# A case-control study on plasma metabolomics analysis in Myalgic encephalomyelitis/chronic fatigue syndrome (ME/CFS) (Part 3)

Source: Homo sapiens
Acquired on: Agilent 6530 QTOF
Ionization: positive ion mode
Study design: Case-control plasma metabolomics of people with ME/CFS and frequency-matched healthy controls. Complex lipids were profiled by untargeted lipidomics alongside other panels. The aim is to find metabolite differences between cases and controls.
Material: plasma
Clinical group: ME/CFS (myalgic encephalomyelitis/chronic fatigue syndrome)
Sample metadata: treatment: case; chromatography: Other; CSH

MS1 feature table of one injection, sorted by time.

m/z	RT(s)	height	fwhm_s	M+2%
880.590	294	6.6e3	3	-
416.362	294	6.4e3	4	-
267.256	294	5.4e3	6	-
417.368	294	3.6e3	3	-
812.510	294	2.8e3	4	-
453.232	294	4.5e3	6	-
435.320	294	3.9e3	13	-
219.205	294	2.8e3	7	-
1237.819	294	2.5e3	3	-
135.083	295	6.8e3	107	-
790.589	295	6.3e3	4	-
413.266	295	4.7e3	29	-
200.078	295	3.8e3	7	-
559.948	295	4.2e3	35	-
153.138	295	3.9e3	3	-
426.203	295	3.5e3	2	-
550.416	296	6.8e3	4	-
909.436	296	3.7e3	3	-
302.144	296	2.8e3	6	-
1284.377	296	6.9e3	5	78
300.147	296	6.0e3	12	-
493.407	296	5.5e3	11	-
1407.269	296	3.2e3	4	-
908.449	296	3.0e3	3	-
1464.106	296	2.6e3	3	-
606.974	296	2.6e3	9	-
754.538	297	9.2e3	4	-
1553.128	297	4.4e3	4	-
1549.127	297	4.3e3	5	-
206.090	297	4.0e3	12	-
258.099	297	3.7e3	7	-
368.424	297	2.5e3	3	-
1574.144	298	6.1e3	6	90
1578.103	298	5.0e3	3	-
899.663	298	4.7e3	5	-
1546.088	298	4.7e3	4	-
842.620	298	4.3e3	5	-
1575.609	298	3.5e3	4	-
1096.832	298	3.5e3	5	-
1511.140	298	3.4e3	4	-
1406.762	298	3.1e3	4	-
1294.411	298	2.5e3	4	-
805.052	298	7.6e3	4	-
1487.146	298	5.5e3	4	54
1195.333	298	4.5e3	3	-
920.472	298	4.5e3	5	73
1196.831	298	4.1e3	5	-
1645.084	298	4.0e3	4	-
1304.438	298	3.8e3	4	-
166.101	298	3.2e3	9	-
1411.776	298	2.4e3	4	-
1587.617	298	2.4e3	3	-
727.574	299	3.5e3	7	-
592.951	299	2.9e3	5	-
1654.114	299	8.2e3	4	61
888.527	299	5.8e3	5	-
165.116	299	3.5e3	2	-
1595.136	299	3.2e3	8	-
846.541	299	2.8e3	5	-
1208.834	299	2.8e3	4	-
1537.130	299	2.6e3	5	-
214.094	299	2.4e3	4	-
1612.121	300	5.5e3	4	-
1602.149	300	4.6e3	3	-
866.628	300	3.9e3	4	-
727.567	300	3.8e3	5	-
255.236	300	3.7e3	4	-
1600.141	300	3.5e3	5	-
381.285	300	3.1e3	5	-
1570.122	300	2.9e3	4	-
769.591	300	2.4e3	3	-
742.586	300	3.4e3	10	-
1572.123	300	3.2e3	7	-
352.250	300	3.1e3	2	-
464.374	300	2.8e3	3	-
701.572	300	2.4e3	4	-
812.569	301	9.8e3	3	-
813.554	301	5.8e3	8	-
1664.999	301	4.5e3	3	-
1602.129	301	4.5e3	4	-
728.566	301	3.2e3	6	-
910.576	301	2.5e3	3	-
1562.112	301	1.0e4	4	-
1631.115	301	9.0e3	4	26
1490.116	301	6.7e3	5	47
1184.336	301	4.5e3	5	-
806.059	301	4.2e3	4	-
802.587	301	4.0e3	6	-
1550.611	301	3.4e3	5	94
1171.333	301	3.3e3	3	-
521.892	301	2.6e3	3	-
840.510	302	6.4e3	8	-
700.573	302	5.5e3	4	-
1464.156	302	4.4e3	3	-
1563.617	302	3.7e3	5	-
1217.789	302	2.4e3	6	-
1623.075	302	2.3e3	6	-
807.038	302	2.3e3	3	-
768.586	302	4.9e3	6	-
748.530	302	4.0e3	7	-
559.944	302	2.9e3	6	-
1555.104	302	2.8e3	3	-
996.497	302	2.7e3	3	-
819.610	302	2.3e3	2	-
1548.122	303	8.3e3	6	-
300.286	303	4.9e3	9	-
1529.120	303	4.7e3	5	-
1527.112	303	4.2e3	7	-
1645.004	303	3.8e3	7	-
1564.602	303	3.4e3	5	-
876.656	303	2.9e3	8	-
1536.105	303	2.8e3	5	-
1642.002	303	7.5e3	7	-
1568.587	303	5.6e3	5	-
630.552	303	4.5e3	5	-
1513.143	303	3.1e3	11	-
848.544	303	2.9e3	7	-
1646.027	303	2.9e3	3	-
771.050	303	2.8e3	4	-
1156.821	303	2.5e3	4	-
889.686	303	2.4e3	4	-
812.555	304	8.8e3	4	-
1596.076	304	7.1e3	6	100
1280.436	304	5.7e3	6	38
1189.810	304	5.5e3	5	-
875.665	304	4.3e3	8	-
1599.078	304	4.2e3	4	-
889.578	304	3.6e3	4	-
848.534	304	3.3e3	7	-
721.567	304	2.8e3	4	-
1218.290	304	2.7e3	5	-
281.168	304	2.6e3	7	-
913.663	304	2.4e3	2	-
1548.133	304	1.0e4	5	-
796.540	304	7.9e3	5	-
770.067	304	7.3e3	4	-
1188.305	304	4.7e3	5	-
1648.131	304	3.3e3	4	-
1529.609	304	2.7e3	5	-
1535.604	304	2.5e3	3	-
890.567	304	2.4e3	4	-
1506.079	304	2.2e3	5	-
629.549	305	1.0e4	5	-
1642.998	305	9.7e3	7	-
720.577	305	8.2e3	3	-
1527.613	305	6.6e3	5	-
836.604	305	6.2e3	10	-
1567.588	305	5.5e3	4	-
777.547	305	4.5e3	4	-
494.563	305	3.5e3	5	-
1596.563	305	2.7e3	5	-
1497.135	305	2.4e3	4	-
1640.998	305	8.9e3	7	-
272.261	305	2.9e3	11	-
739.573	306	5.7e3	7	-
1498.094	306	4.6e3	4	59
1646.001	306	2.3e3	3	-
150.028	306	2.3e3	8	-
1578.144	306	6.6e3	10	-
1172.333	306	5.8e3	4	-
822.582	306	5.8e3	12	-
1551.616	306	4.1e3	2	-
996.996	306	2.6e3	3	-
1530.106	306	2.6e3	11	-
841.511	307	3.5e3	7	-
896.470	307	3.3e3	5	-
136.065	307	3.0e3	13	-
742.559	307	2.5e3	4	-
1624.085	307	2.3e3	6	-
370.365	307	5.3e3	4	-
566.941	307	3.7e3	12	-
1541.616	307	3.7e3	4	-
214.087	307	3.3e3	3	-
1553.623	307	2.3e3	3	-
924.267	308	7.4e3	4	77
690.542	308	4.2e3	4	-
794.060	308	4.1e3	4	-
258.100	308	3.6e3	3	-
166.104	308	3.4e3	9	-
1605.138	308	3.3e3	3	-
1501.156	308	3.3e3	5	-
607.387	308	2.4e3	2	-
1376.279	308	2.3e3	4	-
924.476	308	2.3e3	5	-
367.263	308	7.1e3	3	-
1667.015	308	6.4e3	5	88
178.121	308	5.1e3	28	-
1619.171	308	3.9e3	8	-
1632.129	308	3.8e3	8	-
730.576	308	3.3e3	7	-
1555.134	308	3.0e3	10	-
239.150	308	2.9e3	10	-
807.064	308	2.9e3	4	-
1072.826	308	2.8e3	5	-
1600.136	308	2.8e3	2	-
694.494	309	4.6e3	4	-
151.097	309	3.5e3	3	-
205.188	309	3.0e3	4	-
1262.374	309	2.9e3	5	-
814.571	309	2.8e3	3	-
